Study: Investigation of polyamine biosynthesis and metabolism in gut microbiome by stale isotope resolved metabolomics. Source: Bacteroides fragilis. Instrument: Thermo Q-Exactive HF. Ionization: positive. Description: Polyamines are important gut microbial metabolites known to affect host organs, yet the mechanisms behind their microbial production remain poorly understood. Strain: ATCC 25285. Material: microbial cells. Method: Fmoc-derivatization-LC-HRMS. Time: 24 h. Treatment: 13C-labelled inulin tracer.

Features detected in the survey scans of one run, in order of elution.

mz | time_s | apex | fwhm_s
101.0714 | 689 | 1.0e6 | 5
303.1806 | 690 | 7.5e6 | 9
326.1966 | 690 | 5.1e6 | 8
296.2585 | 690 | 4.4e6 | 9
383.2041 | 690 | 4.2e6 | 8
285.1700 | 690 | 3.5e6 | 9
341.2841 | 690 | 2.2e6 | 9
214.2166 | 690 | 1.6e6 | 8
259.1540 | 690 | 1.2e6 | 8
378.2487 | 690 | 9.2e5 | 7
149.0174 | 691 | 2.3e6 | 8
323.2733 | 691 | 9.4e5 | 8
258.0407 | 691 | 7.6e5 | 9
308.1644 | 691 | 7.0e6 | 9
306.1187 | 691 | 3.6e6 | 7
190.0499 | 691 | 3.0e6 | 9
149.0304 | 691 | 2.4e6 | 8
279.1772 | 691 | 1.3e6 | 8
556.5301 | 691 | 9.1e5 | 11
149.0120 | 691 | 8.7e5 | 4
437.2084 | 692 | 4.2e6 | 6
612.4832 | 692 | 1.9e6 | 8
446.1958 | 692 | 1.2e6 | 5
149.0324 | 692 | 1.0e6 | 5
167.0339 | 692 | 8.6e5 | 9
307.1378 | 692 | 2.3e6 | 7
121.0286 | 693 | 4.7e6 | 8
445.1947 | 693 | 2.4e6 | 6
318.6459 | 693 | 1.5e6 | 7
306.6202 | 693 | 1.4e6 | 5
429.2198 | 693 | 1.2e6 | 6
302.0700 | 693 | 1.0e6 | 10
317.1149 | 694 | 4.4e6 | 8
132.1020 | 694 | 3.6e6 | 6
209.0886 | 694 | 3.0e6 | 11
437.7102 | 694 | 2.7e6 | 5
208.0695 | 694 | 1.2e6 | 10
613.4868 | 694 | 8.6e5 | 8
663.4535 | 694 | 4.0e6 | 18
579.2929 | 694 | 1.7e6 | 7
324.2170 | 694 | 8.4e5 | 9
379.0838 | 694 | 7.8e5 | 10
320.0809 | 695 | 8.5e5 | 10
368.1281 | 695 | 8.4e5 | 5
212.1434 | 696 | 5.7e6 | 9
149.0178 | 696 | 1.0e6 | 4
85.0766 | 697 | 4.7e6 | 2
286.2740 | 697 | 1.2e6 | 13
115.0866 | 697 | 1.2e6 | 4
353.3427 | 697 | 1.1e6 | 32
205.1952 | 697 | 3.3e6 | 8
297.2424 | 697 | 1.0e6 | 8
102.0342 | 698 | 1.4e6 | 4
433.1612 | 698 | 1.0e6 | 7
124.0871 | 698 | 3.6e6 | 5
251.1642 | 698 | 1.5e6 | 12
425.1744 | 698 | 1.3e6 | 7
128.1183 | 698 | 9.4e5 | 5
121.0650 | 699 | 5.0e6 | 2
324.3260 | 699 | 3.2e6 | 28
547.2595 | 699 | 2.7e6 | 2
385.2965 | 699 | 1.0e6 | 20
440.4093 | 699 | 8.3e5 | 2
101.0795 | 700 | 1.7e6 | 142
98.0604 | 700 | 6.0e6 | 3
111.0920 | 700 | 1.3e6 | 5
83.0610 | 701 | 4.7e6 | 7
110.0716 | 701 | 3.0e6 | 5
97.0764 | 701 | 1.6e6 | 3
552.2173 | 701 | 1.6e6 | 13
101.0713 | 701 | 1.5e6 | 10
122.0715 | 701 | 1.2e6 | 5
126.1027 | 701 | 1.2e6 | 5
211.0753 | 701 | 1.0e6 | 7
98.5124 | 701 | 5.5e6 | 8
304.8723 | 701 | 1.1e6 | 6
818.8364 | 702 | 3.1e6 | 13
116.0902 | 702 | 1.4e6 | 12
339.1609 | 702 | 1.3e6 | 11
98.0605 | 703 | 6.2e6 | 8
286.0988 | 703 | 5.1e6 | 16
826.3207 | 703 | 1.4e6 | 13
512.5036 | 704 | 7.5e6 | 12
118.0865 | 704 | 2.2e6 | 24
560.2032 | 704 | 1.8e6 | 8
228.2322 | 704 | 1.7e6 | 11
133.3079 | 704 | 1.5e6 | 11
133.3112 | 704 | 1.5e6 | 11
294.0848 | 704 | 1.3e6 | 14
578.3006 | 704 | 1.1e6 | 10
811.3469 | 704 | 8.8e5 | 5
571.1992 | 704 | 7.0e6 | 17
551.2730 | 704 | 2.6e6 | 17
818.3347 | 704 | 2.6e6 | 12
576.2863 | 704 | 2.4e6 | 8
124.0871 | 704 | 2.2e6 | 4
111.0920 | 704 | 1.4e6 | 3
87.0922 | 704 | 1.3e6 | 3
128.1183 | 704 | 9.9e5 | 6
112.0872 | 704 | 9.9e5 | 4
